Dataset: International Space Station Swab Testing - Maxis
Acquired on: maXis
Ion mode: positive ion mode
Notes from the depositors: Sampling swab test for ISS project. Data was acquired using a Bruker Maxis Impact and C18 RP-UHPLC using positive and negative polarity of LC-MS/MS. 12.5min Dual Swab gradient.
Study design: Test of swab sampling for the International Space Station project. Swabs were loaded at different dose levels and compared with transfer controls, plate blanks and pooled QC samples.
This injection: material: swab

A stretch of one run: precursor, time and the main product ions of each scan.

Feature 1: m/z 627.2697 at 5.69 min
#	Mass	Int.
1	125.1006	42
2	213.0431	65
3	213.1112	262
4	214.1154	50
5	227.0605	110
6	227.1282	450
7	231.0565	64
8	245.0691	126
9	249.0639	98
10	263.0809	247
11	301.0958	97
12	383.1390	59
13	401.1504	57
14	415.1650	46
15	439.1652	607
16	440.1681	106
17	453.1811	333
18	454.1837	112
19	457.1761	394
20	458.1796	95
21	471.1877	89
22	542.0105	60
23	623.0275	42
24	624.0311	464
25	624.4319	74
26	625.0292	99
27	625.3478	95
28	627.2683	1000

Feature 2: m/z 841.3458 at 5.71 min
#	Mass	Int.
1	117.0702	8
2	135.0803	9
3	221.1324	16
4	279.1742	57
5	280.1793	11
6	339.1956	58
7	340.2012	13
8	398.2368	11
9	399.2175	18
10	421.1982	14
11	481.2213	14
12	541.2411	28
13	542.2436	11
14	601.2616	34
15	602.2638	14
16	661.2816	60
17	662.2836	29
18	721.3027	140
19	722.3107	55
20	723.3115	15
21	781.3257	379
22	782.3272	162
23	783.3301	39
24	841.3453	1000

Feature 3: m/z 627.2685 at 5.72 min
#	Mass	Int.
1	107.0875	60
2	125.0962	75
3	139.0759	52
4	185.1294	52
5	213.1119	127
6	227.1288	273
7	263.0794	89
8	301.0935	50
9	337.1013	87
10	409.3114	50
11	427.3196	89
12	436.2049	81
13	438.2176	71
14	439.1621	209
15	445.3289	102
16	453.1774	105
17	457.1720	228
18	458.1742	86
19	479.9976	62
20	542.0100	141
21	543.0146	51
22	623.3120	51
23	624.0323	1000
24	624.3074	663
25	624.4214	65
26	625.0438	146
27	625.3128	406
28	627.2703	365

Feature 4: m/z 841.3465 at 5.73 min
#	Mass	Int.
1	129.0694	8
2	131.0858	10
3	143.0842	9
4	181.1019	9
5	221.1319	17
6	279.1746	42
7	280.1772	10
8	339.1953	69
9	340.2018	23
10	399.2192	23
11	421.1994	11
12	481.2217	14
13	541.2422	25
14	542.2466	9
15	601.2590	35
16	602.2642	10
17	661.2823	63
18	662.2876	33
19	663.2871	8
20	721.3040	147
21	722.3078	76
22	723.3130	16
23	781.3247	363
24	782.3279	157
25	783.3336	47
26	784.3331	8
27	841.3456	1000

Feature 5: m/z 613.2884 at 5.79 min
#	Mass	Int.
1	97.1017	51
2	125.0971	136
3	133.0870	83
4	189.1112	58
5	227.1284	468
6	245.0684	149
7	245.1370	51
8	263.0801	248
9	283.0828	53
10	285.0994	62
11	301.0932	237
12	319.1060	60
13	365.1396	66
14	387.1665	59
15	397.1501	101
16	423.2265	59
17	425.1855	1000
18	426.1863	228
19	427.1924	64
20	429.1827	56
21	443.1965	114
22	453.1760	306
23	454.1810	78
24	471.1894	146
25	553.2672	96
26	610.3326	60
27	611.3054	403
28	613.2888	892

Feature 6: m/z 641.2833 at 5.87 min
#	Mass	Int.
1	125.0957	43
2	171.1014	42
3	189.1124	30
4	227.0591	92
5	227.1269	837
6	228.1286	118
7	245.0679	147
8	263.0804	246
9	264.0811	24
10	301.0971	115
11	303.1119	29
12	319.1047	36
13	337.1045	23
14	337.2347	27
15	397.1560	60
16	415.1632	135
17	453.1787	955
18	454.1814	239
19	455.1842	57
20	471.1893	369
21	472.1921	125
22	473.1900	32
23	478.3908	27
24	623.2793	24
25	638.3235	25
26	638.3923	27
27	639.3375	87
28	641.2839	1000

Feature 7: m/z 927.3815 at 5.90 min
#	Mass	Int.
1	95.0490	6
2	247.1465	8
3	305.1894	20
4	365.2104	34
5	366.2150	11
6	425.2326	28
7	426.2361	10
8	485.2518	6
9	507.2348	7
10	567.2537	9
11	627.2806	17
12	628.2817	8
13	687.2985	22
14	688.3071	10
15	747.3187	49
16	748.3248	20
17	807.3398	99
18	808.3436	44
19	809.3461	16
20	867.3605	277
21	868.3660	131
22	869.3658	31
23	870.3672	9
24	927.3821	1000

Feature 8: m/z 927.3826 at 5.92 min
#	Mass	Int.
1	221.1327	7
2	247.1480	12
3	305.1898	24
4	306.1935	9
5	365.2095	37
6	366.2126	16
7	425.2322	33
8	426.2351	9
9	485.2562	10
10	508.2393	7
11	567.2563	14
12	627.2780	16
13	628.2811	8
14	687.2969	28
15	688.3051	18
16	747.3188	53
17	748.3210	21
18	749.3307	7
19	807.3416	112
20	808.3422	45
21	809.3422	10
22	867.3619	296
23	868.3639	144
24	869.3698	43
25	870.3732	7
26	927.3824	1000

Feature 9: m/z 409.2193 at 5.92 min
#	Mass	Int.
1	93.0723	41
2	105.0690	60
3	109.0993	45
4	121.1014	80
5	131.0849	47
6	137.0972	37
7	145.0977	36
8	201.1483	97
9	209.0780	258
10	233.1288	37
11	245.0728	55
12	257.0440	38
13	351.1754	50
14	385.1772	40
15	393.3530	52
16	407.2393	105
17	409.2201	1000

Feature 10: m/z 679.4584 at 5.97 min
#	Mass	Int.
1	184.0730	7
2	199.1486	5
3	335.2173	5
4	337.1029	11
5	365.1368	12
6	367.2077	5
7	677.3128	8
8	677.3830	10
9	677.4420	6
10	679.4584	1000

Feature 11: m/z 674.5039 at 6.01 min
#	Mass	Int.
1	117.0921	260
2	125.0964	108
3	149.0600	538
4	175.1330	426
5	227.1274	231
6	233.1750	159
7	265.0173	109
8	283.0283	225
9	337.1037	1000
10	338.1029	105
11	343.0244	120
12	359.1738	106
13	359.2174	106
14	361.1953	163
15	361.2293	188
16	363.1762	189
17	363.2078	158
18	365.1351	532
19	365.1981	133
20	365.2292	131
21	369.0442	141
22	371.0397	119
23	397.2215	117
24	469.0520	184
25	555.2452	161
26	619.2243	236
27	635.1989	351
28	636.1981	141

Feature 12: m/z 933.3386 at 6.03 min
#	Mass	Int.
1	451.0361	39
2	469.0465	102
3	470.0508	22
4	619.2231	1000
5	620.2264	354
6	621.2249	120
7	622.2264	27
8	637.2336	113
9	638.2360	37

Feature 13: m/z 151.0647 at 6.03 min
#	Mass	Int.
1	77.0396	249
2	78.0429	25
3	81.0344	22
4	95.0497	101
5	105.0339	1000
6	106.0374	140
7	149.0594	169

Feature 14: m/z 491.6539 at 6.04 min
#	Mass	Int.
1	105.0338	553
2	106.0371	47
3	149.0595	861
4	150.0627	88
5	160.9907	91
6	179.0014	98
7	197.0115	107
8	215.0223	97
9	249.0426	61
10	267.0531	96
11	273.0758	33
12	285.0642	93
13	334.0949	1000
14	335.0977	119
15	336.0929	26
16	345.0633	53
17	353.0691	21
18	371.0790	213
19	372.0828	44
20	389.0894	103
21	390.0935	22
22	475.1049	480
23	476.1086	134
24	477.1108	28

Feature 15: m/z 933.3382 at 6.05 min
#	Mass	Int.
1	451.0358	43
2	469.0463	107
3	470.0496	23
4	619.2230	1000
5	620.2262	348
6	621.2250	119
7	622.2259	24
8	637.2330	111
9	638.2368	38

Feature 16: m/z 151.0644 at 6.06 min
#	Mass	Int.
1	77.0395	270
2	78.0429	29
3	81.0342	23
4	95.0497	105
5	105.0339	1000
6	106.0374	140
7	149.0592	166

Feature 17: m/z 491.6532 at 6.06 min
#	Mass	Int.
1	105.0338	548
2	106.0370	45
3	149.0595	851
4	150.0628	80
5	160.9909	94
6	179.0012	96
7	197.0118	105
8	215.0222	102
9	249.0429	59
10	267.0533	94
11	273.0757	34
12	285.0637	88
13	327.0536	23
14	334.0947	1000
15	335.0976	114
16	336.0913	24
17	345.0640	48
18	371.0794	213
19	372.0822	42
20	389.0895	96
21	390.0930	24
22	475.1050	463
23	476.1082	125
24	477.1098	26

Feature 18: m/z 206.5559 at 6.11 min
#	Mass	Int.
1	71.9527	27
2	77.0398	157
3	95.0490	57
4	105.0340	1000
5	106.0370	193
6	116.0557	26
7	117.0034	81
8	147.9824	92
9	160.9902	642
10	161.9961	55
11	165.9918	132
12	179.0008	628
13	180.0035	51
14	182.9983	29
15	184.0033	225
16	194.9731	29
17	197.0104	748
18	198.0137	38
19	199.0322	26
20	202.0171	56

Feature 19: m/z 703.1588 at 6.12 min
#	Mass	Int.
1	149.0590	73
2	197.0103	22
3	201.1481	40
4	215.0224	25
5	245.1358	35
6	267.0514	49
7	285.0645	52
8	337.1016	29
9	371.0827	30
10	386.1503	20
11	389.0448	385
12	390.0474	65
13	391.0438	127
14	392.0432	26
15	407.0550	1000
16	408.0594	244
17	409.0533	304
18	410.0577	73
19	425.0641	24

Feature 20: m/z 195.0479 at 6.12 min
#	Mass	Int.
1	77.0414	115
2	95.0510	47
3	105.0338	884
4	117.0002	79
5	135.0451	162
6	147.9842	243
7	160.9901	623
8	165.9938	296
9	179.0011	1000
10	184.0046	226
11	185.0042	41

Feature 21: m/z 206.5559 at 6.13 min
#	Mass	Int.
1	71.9535	33
2	77.0391	164
3	78.0432	24
4	81.0338	71
5	91.0544	23
6	95.0489	42
7	105.0338	1000
8	106.0367	69
9	107.0490	30
10	117.0026	68
11	128.9668	27
12	147.9823	163
13	148.0868	27
14	155.0178	26
15	160.9908	474
16	161.9949	25
17	165.9916	194
18	179.0010	659
19	179.9763	39
20	180.0059	70
21	184.0044	188
22	185.0071	30
23	197.0118	673
24	197.9885	45
25	198.0122	68
26	199.0493	29
27	202.0152	113

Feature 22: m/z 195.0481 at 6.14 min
#	Mass	Int.
1	71.9534	78
2	77.0402	158
3	79.0557	51
4	93.0004	57
5	95.0499	75
6	105.0342	1000
7	106.0360	60
8	107.0471	123
9	107.0865	65
10	117.0012	95
11	135.0437	222
12	147.9821	170
13	160.9898	484
14	161.9937	83
15	165.9927	268
16	179.0005	949
17	184.0031	198

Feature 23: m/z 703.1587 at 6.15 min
#	Mass	Int.
1	149.0589	63
2	197.0114	22
3	215.0218	23
4	267.0532	32
5	285.0625	48
6	371.0809	35
7	389.0447	386
8	390.0475	73
9	391.0424	121
10	407.0552	1000
11	408.0581	212
12	409.0526	333
13	410.0563	53
14	425.0658	24

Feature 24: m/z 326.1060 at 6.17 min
#	Mass	Int.
1	77.0416	22
2	81.0692	26
3	93.0714	20
4	95.0860	38
5	105.0339	812
6	106.0373	46
7	109.0995	25
8	149.0585	1000
9	150.0622	101
10	163.0267	24
11	181.0361	29
12	197.0124	53
13	199.0430	66
14	201.0416	24
15	207.0486	35
16	225.0593	77
17	267.0504	53
18	285.0630	36
19	303.0704	35
20	311.0754	24

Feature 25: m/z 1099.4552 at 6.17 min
#	Mass	Int.
1	167.0846	6
2	357.2158	6
3	417.2438	12
4	418.2431	6
5	477.2606	11
6	537.2799	17
7	538.2897	8
8	597.3061	7
9	598.3021	6
10	799.3435	6
11	859.3703	13
12	860.3924	6
13	919.3913	20
14	920.3999	16
15	979.4056	62
16	980.4185	26
17	981.4102	12
18	1039.4308	179
19	1040.4381	96
20	1041.4396	36
21	1042.4312	9
22	1099.4531	1000

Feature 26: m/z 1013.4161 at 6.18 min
#	Mass	Int.
1	131.0846	10
2	171.1177	9
3	311.1232	15
4	337.1023	16
5	391.2194	12
6	411.2334	32
7	427.1982	18
8	428.2013	16
9	431.1961	12
10	445.2086	19
11	446.2092	11
12	451.2488	18
13	477.2627	14
14	511.2698	11
15	537.2820	11
16	695.3639	11
17	697.3713	10
18	713.3131	15
19	773.3338	28
20	833.3536	33
21	834.3619	15
22	893.3741	89
23	894.3829	47
24	953.3958	205
25	954.4012	122
26	955.4033	34
27	956.4129	11
28	1013.4170	1000

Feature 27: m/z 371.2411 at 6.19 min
#	Mass	Int.
1	81.0708	20
2	83.0861	54
3	97.1020	134
4	105.0334	300
5	107.0855	55
6	109.1010	26
7	125.0957	152
8	126.0986	29
9	127.1108	24
10	149.0593	1000
11	171.1002	47
12	189.1112	30
13	209.0455	29
14	215.0203	23
15	227.0581	72
16	227.1253	24
17	245.0682	95
18	263.0795	58
19	301.0925	27
20	319.1051	35
21	371.2419	37

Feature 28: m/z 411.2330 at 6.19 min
#	Mass	Int.
1	93.0715	23
2	105.0333	72
3	119.0834	22
4	133.1013	23
5	139.0790	23
6	149.0590	114
7	150.0631	27
8	161.1346	27
9	163.1469	42
10	197.0082	31
11	201.1465	56
12	215.0227	50
13	243.1536	27
14	267.1197	33
15	286.0625	31
16	334.0900	26
17	337.1973	25
18	347.2608	22
19	374.2428	27
20	396.2248	69
21	409.2480	41
22	411.2331	1000

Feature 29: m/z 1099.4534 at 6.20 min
#	Mass	Int.
1	145.0980	5
2	235.1500	6
3	337.1056	7
4	357.2254	8
5	417.2430	8
6	477.2612	10
7	478.2729	9
8	537.2844	12
9	538.2828	5
10	739.3354	7
11	799.3470	8
12	859.3759	7
13	860.3779	7
14	919.3915	25
15	920.3940	11
16	921.3962	8
17	979.4153	52
18	980.4179	29
19	981.4216	12
20	982.4194	6
21	1039.4314	167
22	1040.4387	102
23	1041.4423	29
24	1042.4550	14
25	1099.4537	1000

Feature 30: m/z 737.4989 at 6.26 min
#	Mass	Int.
1	337.1040	12
2	421.2184	6
3	423.2271	6
4	427.2039	8
5	734.3172	7
6	735.3223	9
7	735.3935	6
8	735.4335	6
9	735.4745	9
10	737.4990	1000

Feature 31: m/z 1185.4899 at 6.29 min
#	Mass	Int.
1	443.2571	6
2	503.2809	6
3	504.2778	5
4	563.2994	9
5	623.3176	6
6	683.3375	6
7	825.3679	7
8	885.3786	9
9	945.4053	12
10	946.4144	6
11	1005.4359	15
12	1006.4254	10
13	1065.4486	44
14	1066.4509	22
15	1067.4590	12
16	1068.4640	5
17	1125.4677	156
18	1126.4667	81
19	1127.4761	46
20	1128.4716	12
21	1185.4894	1000

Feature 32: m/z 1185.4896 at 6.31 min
#	Mass	Int.
1	443.2585	5
2	444.2610	8
3	503.2718	7
4	563.3008	8
5	624.3171	5
6	885.3904	5
7	945.4010	7
8	1005.4229	17
9	1006.4346	11
10	1065.4468	53
11	1066.4479	28
12	1067.4553	13
13	1125.4706	168
14	1126.4723	92
15	1127.4763	37
16	1128.4703	8
17	1185.4888	1000

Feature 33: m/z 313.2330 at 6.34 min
#	Mass	Int.
1	105.0335	506
2	106.0365	25
3	129.0702	22
4	131.0854	47
5	145.0643	71
6	147.0798	62
7	149.0590	1000
8	150.0627	56
9	157.0649	43
10	171.0794	120
11	172.0848	21
12	173.0959	34
13	187.1108	810
14	188.1137	84
15	199.1108	146
16	209.1314	34
17	213.1259	125
18	227.1410	60
19	269.1890	37
20	293.2091	22
21	313.2339	40

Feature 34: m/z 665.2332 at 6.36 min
#	Mass	Int.
1	337.1032	550
2	338.1065	106
3	351.1184	1000
4	352.1213	203
5	353.1235	34

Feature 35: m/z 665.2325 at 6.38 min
#	Mass	Int.
1	337.1033	736
2	338.1060	153
3	339.1088	23
4	351.1186	1000
5	352.1223	207
6	353.1248	26
7	663.4246	21

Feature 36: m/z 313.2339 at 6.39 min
#	Mass	Int.
1	105.0335	450
2	145.0636	23
3	149.0591	1000
4	150.0635	49
5	171.0803	48
6	187.1110	329
7	188.1142	27
8	199.1113	35
9	213.1263	40
10	227.1422	21
11	269.1888	25
12	313.2321	35

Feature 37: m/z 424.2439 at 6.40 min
#	Mass	Int.
1	81.0698	50
2	97.0648	79
3	105.0346	74
4	107.0853	82
5	109.1003	119
6	125.0939	77
7	131.0851	96
8	135.1168	120
9	159.1158	59
10	161.1327	57
11	175.0135	60
12	180.9922	52
13	221.1134	47
14	263.0907	46
15	264.2770	49
16	265.2507	1000
17	266.2575	216
18	267.2584	57
19	308.2574	45
20	365.1930	72
21	381.2429	44
22	406.2570	44

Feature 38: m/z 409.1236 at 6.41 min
#	Mass	Int.
1	105.0703	22
2	133.1005	23
3	160.9931	22
4	173.1275	22
5	309.1516	22
6	311.1839	37
7	329.1945	24
8	347.2071	23
9	351.1259	45
10	359.2171	23
11	369.1405	35
12	405.1650	104
13	407.2366	25
14	409.1229	1000

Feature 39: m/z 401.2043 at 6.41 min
#	Mass	Int.
1	97.0298	48
2	105.0337	284
3	109.0627	62
4	109.1013	65
5	123.0834	53
6	139.1107	55
7	147.1157	51
8	149.0592	401
9	151.1113	53
10	156.0792	47
11	157.1010	54
12	160.9925	93
13	163.1128	71
14	171.0789	54
15	179.0021	122
16	197.0108	135
17	198.0187	47
18	215.0215	80
19	221.0763	77
20	267.0509	105
21	289.0742	73
22	311.1876	173
23	329.1966	112
24	345.1417	446
25	346.1454	61
26	399.1687	76
27	399.3113	55
28	401.2043	1000

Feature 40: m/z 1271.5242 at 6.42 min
#	Mass	Int.
1	337.1036	6
2	409.2566	5
3	470.2696	6
4	709.3600	8
5	710.3540	6
6	971.4179	6
7	1031.4281	7
8	1091.4667	15
9	1092.4539	6
10	1093.4401	5
11	1151.4822	36
12	1152.4912	26
13	1153.4943	10
14	1211.5076	161
15	1212.5126	93
16	1213.5109	35
17	1214.5105	11
18	1271.5243	1000

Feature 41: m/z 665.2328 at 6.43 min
#	Mass	Int.
1	337.1031	739
2	338.1045	146
3	339.1071	28
4	351.1184	1000
5	352.1214	233
6	353.1211	25
7	663.4256	720

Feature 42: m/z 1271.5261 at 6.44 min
#	Mass	Int.
1	117.0695	7
2	337.1047	6
3	409.2490	7
4	529.2882	7
5	530.2902	6
6	589.3151	10
7	650.3350	5
8	709.3500	5
9	971.4229	8
10	1031.4370	7
11	1032.4440	5
12	1091.4629	18
13	1092.4626	10
14	1151.4860	53
15	1152.4952	27
16	1153.4940	16
17	1211.5051	157
18	1212.5057	101
19	1213.5156	47
20	1214.5094	11
21	1271.5260	1000

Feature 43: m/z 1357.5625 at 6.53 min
#	Mass	Int.
1	337.1047	12
2	615.3179	5
3	675.3612	7
4	735.3738	6
5	1177.4801	11
6	1178.5070	10
7	1237.5310	29
8	1238.5205	24
9	1239.5344	11
10	1240.5317	5
11	1297.5421	133
12	1298.5419	93
13	1299.5500	44
14	1300.5579	10
15	1357.5608	1000

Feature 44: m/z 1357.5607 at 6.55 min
#	Mass	Int.
1	337.0995	6
2	555.2977	5
3	616.3362	5
4	735.3637	6
5	1057.4426	8
6	1117.4707	13
7	1118.4714	8
8	1177.4954	14
9	1178.4952	18
10	1179.4807	6
11	1237.4143	5
12	1237.5135	50
13	1238.5244	31
14	1239.5463	17
15	1297.5437	164
16	1298.5404	97
17	1299.5414	52
18	1300.5458	13
19	1301.5569	7
20	1357.5601	1000

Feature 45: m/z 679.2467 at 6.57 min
#	Mass	Int.
1	337.1021	1000
2	338.1054	208
3	339.1078	26
4	365.1332	596
5	366.1369	138
6	367.1397	21

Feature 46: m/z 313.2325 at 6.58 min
#	Mass	Int.
1	105.0334	501
2	106.0364	25
3	149.0591	1000
4	150.0619	62
5	313.2329	155

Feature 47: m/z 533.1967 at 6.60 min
#	Mass	Int.
1	105.0332	920
2	106.0368	74
3	160.9896	61
4	163.0743	777
5	164.0774	81
6	179.0004	78
7	197.0105	92
8	215.0214	86
9	301.1052	20
10	341.0687	34
11	359.0776	53
12	362.1243	585
13	363.1265	72
14	381.0997	28
15	399.1088	98
16	503.1339	1000
17	504.1375	293
18	505.1388	67
19	507.1273	22
20	521.1442	97
21	522.1501	35

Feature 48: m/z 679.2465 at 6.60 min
#	Mass	Int.
1	337.1020	1000
2	338.1053	207
3	339.1075	28
4	365.1333	620
5	366.1362	143

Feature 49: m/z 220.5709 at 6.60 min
#	Mass	Int.
1	67.0560	21
2	77.0391	94
3	93.0017	23
4	95.0491	100
5	105.0332	1000
6	106.0350	90
7	132.9725	37
8	136.9642	27
9	147.9826	94
10	160.9902	424
11	161.9937	52
12	165.9936	110
13	179.0000	638
14	179.9724	37
15	180.0043	32
16	180.9958	21
17	181.0407	23
18	184.0022	126
19	191.0148	29
20	197.0102	888
21	198.0141	41
22	200.9806	23
23	201.0020	25
24	202.0103	59
25	209.0221	33
26	212.9819	28
27	215.0212	707

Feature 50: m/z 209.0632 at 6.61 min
#	Mass	Int.
1	77.0396	86
2	78.0429	27
3	95.0476	67
4	105.0333	1000
5	106.0440	43
6	117.0017	66
7	147.9813	119
8	148.0888	31
9	149.0576	134
10	150.0647	28
11	160.9905	355
12	161.9909	25
13	165.9941	97
14	179.0011	293
15	180.0020	58
16	181.0026	30
17	184.0037	114
18	197.0100	447
19	198.0136	36
20	199.0424	26
21	202.0127	121

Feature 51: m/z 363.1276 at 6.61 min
#	Mass	Int.
1	77.0396	23
2	105.0334	1000
3	106.0364	117
4	160.9903	121
5	163.0743	361
6	164.0777	116
7	179.0005	159
8	197.0107	155
9	215.0201	151
